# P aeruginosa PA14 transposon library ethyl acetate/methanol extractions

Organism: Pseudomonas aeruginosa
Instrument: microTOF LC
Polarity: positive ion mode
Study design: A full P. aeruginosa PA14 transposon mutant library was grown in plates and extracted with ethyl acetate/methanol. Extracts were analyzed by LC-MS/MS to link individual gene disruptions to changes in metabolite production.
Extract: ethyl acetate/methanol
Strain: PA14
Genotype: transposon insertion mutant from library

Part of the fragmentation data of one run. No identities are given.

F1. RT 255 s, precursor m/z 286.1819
m/z       Intensity
-------------------
159.0686  52
160.0715  13
162.0557  23
172.0754  23
175.0620  15
183.0724  17
184.0762  32
185.0822  28
188.0665  16
198.0925  67
199.0993  14
240.1392  14
284.1964  17
286.1819  100

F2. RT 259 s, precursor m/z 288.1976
m/z       Intensity
-------------------
158.0598  13
159.0679  43
162.0540  13
172.0790  11
175.0634  17
183.0653  10
184.0753  16
185.0851  8
186.0628  14
198.0902  29
199.0943  9
212.1096  9
286.1813  43
288.1977  100

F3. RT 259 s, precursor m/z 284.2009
m/z       Intensity
-------------------
146.0566  21
158.0623  39
159.0704  76
162.0550  25
174.0533  33
175.0747  22
183.0642  32
184.0749  75
185.0775  52
186.0553  79
198.0914  100
212.1113  28
268.1649  36
284.1978  75

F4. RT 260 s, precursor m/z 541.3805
m/z       Intensity
-------------------
159.0690  5
270.1856  100
271.1888  13
272.2003  88
273.2003  11
284.2184  2
286.1734  2
311.8714  2
321.8902  1
359.8641  3
395.4802  2
396.4822  3
440.8228  2
502.8028  1

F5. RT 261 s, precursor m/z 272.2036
m/z       Intensity
-------------------
145.0517  1
158.0600  1
159.0690  38
160.0721  4
168.0817  3
172.0761  18
173.0807  4
184.0756  26
185.0827  11
186.0905  4
187.0908  1
198.0909  2
270.1861  39
272.2015  100

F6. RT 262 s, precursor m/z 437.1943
m/z       Intensity
-------------------
187.9780  8
195.0343  11
211.1455  6
264.9001  10
289.0058  13
312.9647  8
320.9878  6
328.8235  9
332.8465  9
336.8823  6
345.1716  5
437.1934  100

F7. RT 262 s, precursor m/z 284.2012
m/z       Intensity
-------------------
158.0609  24
159.0685  100
162.0594  26
172.0771  27
173.0763  16
174.0581  26
176.0686  18
183.0714  19
184.0771  75
185.0781  17
186.0574  21
188.0707  18
198.0901  87
284.1987  58

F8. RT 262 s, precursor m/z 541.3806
m/z       Intensity
-------------------
160.0726  1
185.0833  3
186.0950  1
211.0621  2
269.2657  1
270.1845  100
271.1898  19
272.1993  73
272.7543  1
273.2054  6
274.1988  2
404.4933  2
437.1883  2
444.2829  1

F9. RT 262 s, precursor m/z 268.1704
m/z       Intensity
-------------------
145.0498  2
158.0615  2
159.0679  29
160.0742  1
168.0811  11
172.0755  17
173.0828  3
183.0666  2
184.0760  100
185.0828  40
186.0916  10
198.0912  8
210.0924  2
211.0941  1

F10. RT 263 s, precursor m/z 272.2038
m/z       Intensity
-------------------
130.0670  1
158.0613  1
159.0690  34
160.0720  4
168.0810  3
172.0767  23
173.0807  4
174.0885  1
184.0770  25
185.0830  11
186.0904  5
198.0921  3
270.1872  34
272.2033  100

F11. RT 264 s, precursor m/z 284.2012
m/z       Intensity
-------------------
158.0643  20
159.0686  35
160.0754  30
172.0777  22
174.0490  19
175.0591  23
183.0703  21
184.0741  90
185.0871  18
186.0621  32
188.0768  24
198.0900  100
199.0994  36
284.2021  59

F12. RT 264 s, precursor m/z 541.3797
m/z       Intensity
-------------------
185.0761  3
210.0823  1
239.0969  1
269.2411  1
270.1856  100
271.1899  21
272.2015  67
273.2063  13
274.2109  1
288.1945  1
291.8962  2
353.7731  2
360.8699  1
480.4756  2

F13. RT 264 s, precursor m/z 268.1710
m/z       Intensity
-------------------
145.0544  1
158.0591  2
159.0684  33
160.0768  3
167.0754  1
168.0813  8
172.0758  20
173.0816  2
183.0673  2
184.0764  100
185.0835  38
186.0922  10
198.0922  7
199.0988  3

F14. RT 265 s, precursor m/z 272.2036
m/z       Intensity
-------------------
158.0633  2
159.0696  44
160.0723  5
168.0810  2
172.0768  20
173.0825  4
175.0634  1
184.0765  27
185.0828  11
186.0902  5
198.0920  4
199.0955  1
270.1878  39
272.2036  100

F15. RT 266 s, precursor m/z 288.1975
m/z       Intensity
-------------------
158.0604  7
159.0685  48
160.0723  7
162.0551  11
172.0753  19
175.0630  12
183.0660  8
184.0755  30
185.0834  11
186.0783  15
198.0902  32
199.0962  10
286.1825  56
288.1978  100

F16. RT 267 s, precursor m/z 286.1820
m/z       Intensity
-------------------
158.0592  20
159.0680  81
162.0545  17
172.0752  40
175.0626  15
183.0698  23
184.0749  60
185.0823  19
186.0643  15
198.0921  62
199.0965  26
240.1399  16
284.2002  20
286.1800  100

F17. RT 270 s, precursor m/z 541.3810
m/z       Intensity
-------------------
172.0749  1
186.0867  2
253.1957  1
269.2572  2
270.1863  100
271.1898  15
272.2010  61
273.1997  13
274.2007  4
319.8930  1
368.8564  1
449.2822  1
470.6754  1
493.8825  1

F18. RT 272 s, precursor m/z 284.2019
m/z       Intensity
-------------------
158.0582  13
159.0663  36
160.0728  14
166.0829  6
172.0759  33
173.0828  7
175.0651  14
184.0745  13
185.0795  9
186.0595  18
188.0744  13
198.0965  12
262.9125  6
284.2028  100

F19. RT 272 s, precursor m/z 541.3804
m/z       Intensity
-------------------
185.0862  2
270.1857  95
271.1888  15
272.2007  100
273.2049  12
274.2026  1

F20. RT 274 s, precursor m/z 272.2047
m/z       Intensity
-------------------
145.0525  1
158.0618  1
159.0697  41
160.0723  4
168.0816  1
172.0777  18
173.0821  3
184.0770  17
185.0832  7
186.0905  4
198.0926  1
214.1236  1
270.1879  20
272.2041  100

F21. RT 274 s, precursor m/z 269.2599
m/z       Intensity
-------------------
145.0511  2
158.0618  4
159.0688  100
160.0750  4
168.0822  11
170.0621  3
172.0768  41
173.0814  7
174.0877  2
184.0765  100
185.0839  46
186.0918  19
198.0918  12
199.0943  4

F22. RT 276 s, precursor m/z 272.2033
m/z       Intensity
-------------------
147.0672  1
159.0681  35
160.0734  6
168.0807  2
172.0757  16
173.0804  3
175.0646  4
184.0761  19
185.0829  8
186.0881  5
187.0945  1
198.0924  1
270.1862  29
272.2019  100

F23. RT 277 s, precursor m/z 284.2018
m/z       Intensity
-------------------
159.0695  65
160.0678  10
162.0556  10
172.0758  35
174.0629  9
175.0640  25
184.0757  61
185.0814  14
186.0565  50
188.0723  16
198.0907  14
200.0621  12
226.1218  9
284.2021  100

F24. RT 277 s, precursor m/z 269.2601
m/z       Intensity
-------------------
155.0753  2
158.0661  3
159.0695  45
168.0841  8
169.0862  2
170.0597  4
172.0770  22
173.0855  7
184.0756  100
185.0830  53
186.0892  18
198.0932  5
199.0987  8
248.9435  3

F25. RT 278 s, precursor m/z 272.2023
m/z       Intensity
-------------------
130.0666  4
158.0603  2
159.0687  37
160.0729  3
172.0756  19
173.0833  3
175.0647  9
176.0717  2
184.0769  24
185.0808  8
186.0855  6
198.0933  2
270.1859  32
272.2014  100

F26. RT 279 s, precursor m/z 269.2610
m/z       Intensity
-------------------
156.0769  4
159.0678  72
160.0702  10
165.8938  4
168.0815  11
169.0779  4
172.0730  46
173.0820  6
184.0766  100
185.0834  46
186.0900  13
196.2112  5
198.0906  7
221.0207  4

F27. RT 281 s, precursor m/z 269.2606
m/z       Intensity
-------------------
130.0604  4
159.0670  68
168.0798  7
172.0796  21
173.0877  3
175.0640  5
183.0640  3
184.0752  100
185.0845  37
186.0847  10
198.0850  8
199.0970  8
213.1134  4
222.1590  4

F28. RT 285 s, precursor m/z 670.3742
m/z       Intensity
-------------------
99.0455   15
166.9879  16
171.0545  17
211.1293  30
271.1202  17
305.1244  45
315.1109  25
317.1299  17
333.1107  15
381.2598  100
409.1701  17
434.2251  16
503.2416  26
537.2216  28

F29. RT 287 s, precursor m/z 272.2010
m/z       Intensity
-------------------
158.0585  4
159.0686  19
160.0752  4
168.0866  8
172.0769  14
173.0871  3
175.0665  10
184.0753  30
185.0830  16
185.9567  3
186.0897  4
188.0667  3
270.1848  38
272.1996  100

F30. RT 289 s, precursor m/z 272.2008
m/z       Intensity
-------------------
159.0684  25
172.0769  22
173.0842  6
174.0540  8
175.0606  9
176.0696  5
184.0731  22
185.0823  20
186.0814  6
188.0697  15
190.0905  5
198.1000  4
270.1840  35
272.1983  100

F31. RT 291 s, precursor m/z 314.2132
m/z       Intensity
-------------------
159.0703  78
160.0703  35
162.0542  16
172.0738  40
174.0555  32
175.0637  50
184.0746  47
188.0693  27
189.0726  17
198.0960  18
227.0989  16
245.1090  16
312.2320  87
314.2147  100

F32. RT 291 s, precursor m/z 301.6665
m/z       Intensity
-------------------
159.0055  12
159.0684  87
162.0744  11
172.0786  17
173.0768  31
174.0832  10
175.0594  13
185.0834  14
186.0905  13
214.1205  11
245.0972  11
266.9488  13
298.2137  21
299.2202  100

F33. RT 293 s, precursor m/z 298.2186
m/z       Intensity
-------------------
145.0484  3
158.0584  6
159.0670  18
160.0682  6
172.0748  31
173.0838  9
184.0760  32
185.0825  5
186.0881  8
196.0778  6
198.0864  8
210.0922  6
296.2012  13
298.2171  100

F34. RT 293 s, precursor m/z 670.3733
m/z       Intensity
-------------------
85.0294   28
185.0133  22
245.0314  20
315.1073  70
329.1265  26
333.1230  13
373.1561  15
381.2643  100
382.2622  13
503.2453  25
527.3177  24
537.2271  17
555.2434  14
562.3087  15

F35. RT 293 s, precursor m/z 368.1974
m/z       Intensity
-------------------
112.9902  21
161.0131  17
171.0256  14
179.0247  52
185.0145  22
185.0884  22
203.0247  35
209.0880  42
221.1036  62
227.0945  94
245.1058  100
263.0464  28
263.1235  39
281.1243  22

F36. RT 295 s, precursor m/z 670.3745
m/z       Intensity
-------------------
85.0289   37
185.0075  12
211.1298  32
245.0294  15
263.0536  15
299.1173  15
315.1060  64
317.1298  20
331.1418  14
381.2647  100
409.1666  20
503.2485  20
537.2165  20
561.3013  20

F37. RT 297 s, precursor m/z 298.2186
m/z       Intensity
-------------------
145.0539  2
159.0695  39
168.0818  6
172.0756  41
173.0827  8
183.0677  2
184.0748  48
185.0831  23
186.0915  5
198.0924  9
210.0918  5
240.1333  2
296.1968  5
298.2185  100

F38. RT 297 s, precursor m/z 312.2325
m/z       Intensity
-------------------
159.0679  33
172.0777  14
175.0638  38
184.0745  24
188.0716  18
202.0856  17
209.0887  12
211.1001  14
227.1003  18
245.1064  14
263.1190  28
296.2068  16
310.2160  44
312.2306  100

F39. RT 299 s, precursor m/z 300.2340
m/z       Intensity
-------------------
130.0669  2
159.0695  32
160.0725  4
168.0853  3
172.0747  24
173.0812  5
175.0642  1
184.0751  22
185.0829  12
186.0916  5
198.0948  2
199.0991  2
298.2179  48
300.2327  100

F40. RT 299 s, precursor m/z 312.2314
m/z       Intensity
-------------------
147.0689  34
159.0665  100
172.0743  42
175.0618  48
184.0741  52
188.0722  33
198.0908  72
203.0890  26
212.1192  34
227.0985  25
245.1049  53
263.1142  52
310.2148  30
312.2314  95

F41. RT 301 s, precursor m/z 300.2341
m/z       Intensity
-------------------
130.0625  1
131.0700  1
159.0697  34
160.0711  4
168.0811  3
172.0764  21
173.0793  7
184.0756  23
185.0825  13
186.0918  7
198.0921  6
214.1207  1
298.2181  49
300.2332  100

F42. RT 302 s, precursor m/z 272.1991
m/z       Intensity
-------------------
159.0692  45
166.0582  9
172.0747  20
173.0827  12
175.0629  16
183.0645  8
184.0761  51
185.0795  16
186.0606  9
188.0704  8
199.0970  8
200.0695  8
270.1877  17
272.1989  100

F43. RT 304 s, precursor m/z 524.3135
m/z       Intensity
-------------------
187.0622  17
211.1322  76
232.9379  19
234.9724  17
263.1174  31
281.0546  19
292.1471  23
301.2377  19
305.1221  19
309.1437  18
357.1911  100
381.2665  94
391.1589  22
433.2535  18

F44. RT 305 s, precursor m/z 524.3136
m/z       Intensity
-------------------
185.0134  23
187.0537  21
189.0015  21
207.0175  16
211.1267  57
263.0358  29
263.1168  32
265.8672  16
304.7998  16
317.1298  20
357.1850  92
381.2651  100
409.1654  20
415.2308  22

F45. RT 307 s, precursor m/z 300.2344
m/z       Intensity
-------------------
158.0588  1
159.0691  27
160.0741  4
168.0826  3
172.0764  17
173.0813  6
184.0766  24
185.0830  13
186.0893  6
198.0932  2
199.1018  1
228.1380  1
298.2196  44
300.2350  100

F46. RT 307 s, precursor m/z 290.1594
m/z       Intensity
-------------------
146.0632  2
147.0724  3
159.0668  1
175.0658  27
176.0668  2
187.0551  2
188.0740  10
189.0818  2
204.1024  2
209.0863  2
245.1070  3
263.1225  2
287.1864  2
288.1981  100

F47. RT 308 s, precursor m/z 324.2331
m/z       Intensity
-------------------
159.0701  44
160.0800  11
172.0744  46
184.0714  23
185.0821  10
186.0950  13
198.0954  36
199.0960  8
200.1063  14
210.1013  13
224.1111  9
256.1670  10
263.1183  10
324.2336  100

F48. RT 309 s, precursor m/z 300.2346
m/z       Intensity
-------------------
159.0676  27
160.0719  3
161.0817  1
168.0791  1
172.0757  17
173.0792  3
174.0845  1
184.0754  17
185.0834  7
186.0902  4
187.0931  1
198.0891  1
298.2185  32
300.2340  100

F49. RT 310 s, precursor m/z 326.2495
m/z       Intensity
-------------------
159.0676  29
172.0747  58
173.0831  10
174.0875  4
183.0718  4
184.0752  18
185.0828  6
186.0920  9
198.0893  18
199.0986  5
210.0946  6
212.1102  4
324.2337  52
326.2473  100

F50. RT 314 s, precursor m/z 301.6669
m/z       Intensity
-------------------
85.0287   53
146.0641  57
159.0718  100
160.0761  58
172.0751  98
175.0599  70
185.0796  100
186.0782  55
188.1009  47
209.0765  70
215.8868  53
235.1120  72
298.2115  62
299.2199  51

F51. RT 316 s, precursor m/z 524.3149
m/z       Intensity
-------------------
153.1297  21
161.0142  23
177.0012  22
203.0190  42
211.1308  97
227.0996  27
245.1048  39
263.1164  33
287.1170  20
305.1230  22
331.1402  25
357.1901  100
381.2625  88
409.1699  34

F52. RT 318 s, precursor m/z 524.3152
m/z       Intensity
-------------------
203.0247  21
211.1327  57
212.1384  11
245.0273  11
263.0432  13
263.1165  13
264.0406  14
269.1088  13
287.1205  13
317.1250  20
357.1860  61
381.2615  100
397.2233  16
418.0674  12

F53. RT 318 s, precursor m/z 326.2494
m/z       Intensity
-------------------
158.0585  3
159.0679  13
160.0734  5
168.0811  2
172.0768  38
173.0796  10
184.0758  13
185.0815  5
186.0880  6
198.0893  16
199.0915  3
200.1038  4
324.2347  39
326.2485  100

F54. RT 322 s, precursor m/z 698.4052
m/z       Intensity
-------------------
85.0287   14
192.0200  12
201.0112  14
211.1301  23
245.0403  17
315.1033  100
333.1149  12
357.1861  12
409.1884  12
409.2957  47
410.2932  24
503.2457  28
537.2219  21
555.3517  24

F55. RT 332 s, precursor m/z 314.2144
m/z       Intensity
-------------------
126.9684  8
146.0338  11
147.0652  8
148.0375  8
161.0374  10
175.0632  51
184.0753  9
187.0589  14
188.0786  11
198.1182  8
221.0690  9
227.0831  13
300.8947  20
314.2156  100

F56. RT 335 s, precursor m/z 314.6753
m/z       Intensity
-------------------
147.0619  16
149.0707  16
168.0356  18
174.0508  15
175.0669  100
176.0738  21
186.0504  15
188.0744  41
192.0581  23
213.9153  19
225.9093  13
270.1974  13
296.3319  21
299.9113  13

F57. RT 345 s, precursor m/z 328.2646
m/z       Intensity
-------------------
116.9743  7
159.0668  8
166.9956  13
172.0781  19
184.0755  24
185.0824  12
203.0554  11
227.0908  7
231.1265  10
237.1135  10
255.1261  14
297.1242  7
326.2469  42
328.2633  100

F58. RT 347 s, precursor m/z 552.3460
m/z       Intensity
-------------------
69.0352   18
129.0522  18
187.0643  24
211.1351  57
239.1663  20
244.1496  16
248.1497  16
269.0714  16
331.1678  16
357.1913  100
377.3392  21
385.2266  26
409.2959  67
461.2776  32

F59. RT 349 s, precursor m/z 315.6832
m/z       Intensity
-------------------
117.0644  18
147.0698  19
159.0699  24
171.0318  28
174.0591  29
175.0610  100
188.0726  52
189.0815  24
202.0855  30
214.1299  25
226.0820  31
237.1693  22
263.1198  20
283.9150  22

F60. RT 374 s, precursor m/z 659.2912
m/z       Intensity
-------------------
111.0538  5
273.8762  5
391.1701  7
392.1667  5
561.2980  6
599.2804  8
659.2883  100

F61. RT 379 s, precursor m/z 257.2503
m/z       Intensity
-------------------
146.0639  32
147.0618  14
158.0583  12
159.0762  16
162.0580  11
174.0539  12
175.0642  100
186.0529  70
188.0780  14
199.0611  12
201.0715  13
203.0831  15
221.0684  14
252.9525  19

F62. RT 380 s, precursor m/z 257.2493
m/z       Intensity
-------------------
78.0380   26
146.0546  21
147.0666  23
158.0583  23
172.0333  35
174.0548  19
175.0609  100
176.0273  23
184.0750  50
186.0515  90
187.0532  50
189.0839  23
198.0731  21
202.0942  26

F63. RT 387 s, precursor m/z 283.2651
m/z       Intensity
-------------------
91.0562   17
132.0457  12
146.0546  11
155.0439  19
159.0859  13
172.0752  18
174.0542  20
175.0612  20
186.0580  100
188.0660  28
200.0635  16
201.0808  18
202.0901  14
206.1743  11

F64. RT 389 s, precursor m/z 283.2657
m/z       Intensity
-------------------
120.0832  23
135.1174  17
146.0759  12
175.0584  20
184.0663  25
186.0579  100
188.0768  57
195.1771  28
198.0999  21
200.0727  26
202.0851  40
213.0768  19
214.0907  20
228.1275  20

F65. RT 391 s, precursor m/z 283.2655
m/z       Intensity
-------------------
69.0725   34
146.0609  66
163.1556  23
167.0787  18
173.0718  23
175.0615  24
186.0563  100
188.0697  58
200.0610  28
202.0798  44
203.9474  34
214.0927  24
244.1304  19
252.1528  38

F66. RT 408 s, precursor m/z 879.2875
m/z       Intensity
-------------------
116.0538  13
128.1490  3
172.1144  23
268.0329  3
284.0114  3
286.0399  7
288.0295  3
395.1652  3
471.1042  100
472.1076  31
473.1027  79
474.1143  5
475.0892  4
558.4040  3

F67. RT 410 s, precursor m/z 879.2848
m/z       Intensity
-------------------
116.0532  14
117.0570  3
172.1154  25
174.1110  2
175.1062  2
270.2069  2
286.0313  6
288.0269  3
471.1041  100
472.1058  19
473.1012  46
474.0980  9
475.0960  4
677.6631  2

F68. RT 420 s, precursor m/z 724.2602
m/z       Intensity
-------------------
223.0543  8
337.1445  7
359.0484  10
415.1085  11
433.1344  7
629.1882  7
667.1949  10
668.2098  8
669.2050  9
670.2103  8
683.2355  100
684.2400  43
685.2388  49
686.2437  14

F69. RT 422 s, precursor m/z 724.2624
m/z       Intensity
-------------------
359.0489  9
399.0778  7
415.1143  7
416.1123  7
493.1612  6
549.2177  6
627.1683  6
667.2130  17
668.2029  5
669.2064  6
683.2370  100
684.2431  31
685.2358  41
686.2336  8

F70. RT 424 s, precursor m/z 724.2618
m/z       Intensity
-------------------
272.2040  5
359.0501  8
399.0837  7
401.0646  5
415.1099  6
433.1192  5
605.2613  5
667.2009  9
668.2023  8
669.2045  9
683.2391  100
684.2451  42
685.2371  38
686.2438  5

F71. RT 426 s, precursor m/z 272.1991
m/z       Intensity
-------------------
103.0562  6
130.0683  6
146.0589  6
159.0676  33
172.0806  12
173.0827  10
175.0615  9
184.0753  36
185.0911  11
186.0619  7
187.0723  6
198.0949  9
270.1837  40
272.2018  100

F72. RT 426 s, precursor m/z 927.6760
m/z       Intensity
-------------------
116.0460  1
195.0084  2
260.1736  4
261.1680  3
285.2053  1
369.2124  2
413.2625  10
415.1886  2
537.3967  100
538.3956  29
539.4055  7
540.3962  2
745.5065  1
844.2620  2

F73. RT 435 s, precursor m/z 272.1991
m/z       Intensity
-------------------
145.0586  9
159.0697  44
160.0676  9
172.0775  16
174.0619  12
175.0670  19
184.0741  25
185.0791  24
186.0807  16
188.0825  8
201.0530  10
202.0883  8
270.1826  39
272.2008  100

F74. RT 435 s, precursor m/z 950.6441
m/z       Intensity
-------------------
286.1802  100
287.1849  20
288.1968  84
289.1981  14
290.2006  2

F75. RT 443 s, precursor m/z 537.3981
m/z       Intensity
-------------------
260.1094  2
344.7915  1
369.2060  2
370.2117  2
371.2115  2
386.2202  2
441.2267  2
489.3470  1
497.2714  11
498.2709  6
515.2303  2
518.4619  2
535.4349  2
537.3956  100

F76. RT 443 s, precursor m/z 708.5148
m/z       Intensity
-------------------
193.0462  15
383.1411  11
439.2056  53
457.2219  10
495.2649  32
496.2794  25
537.3945  35
551.3351  100
553.3437  18
607.3925  77
608.4095  21
654.5698  16
663.4705  43
664.4682  13

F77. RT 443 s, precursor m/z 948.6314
m/z       Intensity
-------------------
284.1705  1
286.1815  100
287.1844  18
288.1978  68
289.2004  9
290.2063  1

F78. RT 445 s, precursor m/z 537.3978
m/z       Intensity
-------------------
172.1167  1
196.1132  1
199.1059  1
226.9544  1
269.0457  2
288.1942  2
367.1201  2
369.2173  2
371.1984  1
384.8176  2
385.1553  2
488.3171  2
497.2807  3
537.3945  100

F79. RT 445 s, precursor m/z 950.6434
m/z       Intensity
-------------------
284.1693  1
286.1811  100
287.1849  16
288.1962  73
289.1982  13
290.2117  2

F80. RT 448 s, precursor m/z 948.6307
m/z       Intensity
-------------------
284.1677  3
286.1809  100
287.1853  24
288.1977  78
289.1995  8

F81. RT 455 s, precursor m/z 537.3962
m/z       Intensity
-------------------
212.0735  6
233.1033  10
256.1208  10
258.1532  10
262.1591  10
269.0254  8
286.1905  5
389.1947  8
533.3420  6
535.3901  14
537.3936  100

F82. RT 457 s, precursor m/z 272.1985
m/z       Intensity
-------------------
146.0505  8
159.0679  13
168.0797  7
172.0781  20
175.0644  45
176.0605  11
177.0684  9
184.0752  37
185.0826  28
186.0670  13
200.0855  9
251.7771  10
270.1862  43
272.1953  100

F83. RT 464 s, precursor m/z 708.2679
m/z       Intensity
-------------------
279.1094  5
333.0562  8
383.0849  13
415.1051  6
433.1238  13
445.0352  5
651.2118  15
652.2017  9
653.2050  7
667.2375  100
668.2399  31
669.2337  59
670.2280  12
671.2255  6

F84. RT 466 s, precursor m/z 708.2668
m/z       Intensity
-------------------
299.0211  11
385.0778  11
399.0730  15
433.1229  20
435.1305  13
445.0386  11
595.1329  12
597.1328  12
611.1857  15
651.2209  14
667.2432  100
668.2515  28
669.2311  65
670.2462  14

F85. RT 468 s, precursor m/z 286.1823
m/z       Intensity
-------------------
146.0616  21
147.0683  11
162.0609  5
174.0572  14
175.0650  71
176.0709  13
186.0577  76
187.0584  17
188.0739  34
189.0785  4
200.0772  13
201.0804  10
202.0890  8
286.1842  100

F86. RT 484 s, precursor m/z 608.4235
m/z       Intensity
-------------------
129.9871  5
158.9317  6
268.1349  4
286.1721  6
344.9657  5
362.8796  8
605.1503  3
606.3900  5
608.4162  100

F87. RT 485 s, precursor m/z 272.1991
m/z       Intensity
-------------------
132.0782  9
146.0575  10
158.0570  6
159.0674  57
160.0729  7
172.0761  18
175.0623  22
184.0751  82
185.0789  26
186.0572  10
198.0838  6
243.8392  9
270.1826  31
272.1984  100

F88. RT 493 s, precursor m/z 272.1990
m/z       Intensity
-------------------
147.0695  8
159.0704  38
160.0761  8
166.0583  7
168.0866  13
172.0706  23
173.0838  8
175.0633  24
184.0754  39
185.0856  19
225.0573  9
228.1084  14
270.1859  68
272.1997  100

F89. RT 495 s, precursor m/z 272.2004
m/z       Intensity
-------------------
145.0524  6
159.0694  36
160.0773  9
172.0785  17
173.0797  9
175.0658  15
177.0449  5
184.0752  22
186.0909  15
187.0546  6
188.0730  10
200.1266  6
270.1871  36
272.2013  100

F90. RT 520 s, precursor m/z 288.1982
m/z       Intensity
-------------------
132.0821  10
146.0611  16
147.0695  11
164.9677  12
172.0751  13
175.0620  22
176.0629  39
186.0517  14
188.0746  17
198.0910  9
200.0696  11
202.0852  9
286.1830  45
288.1996  100
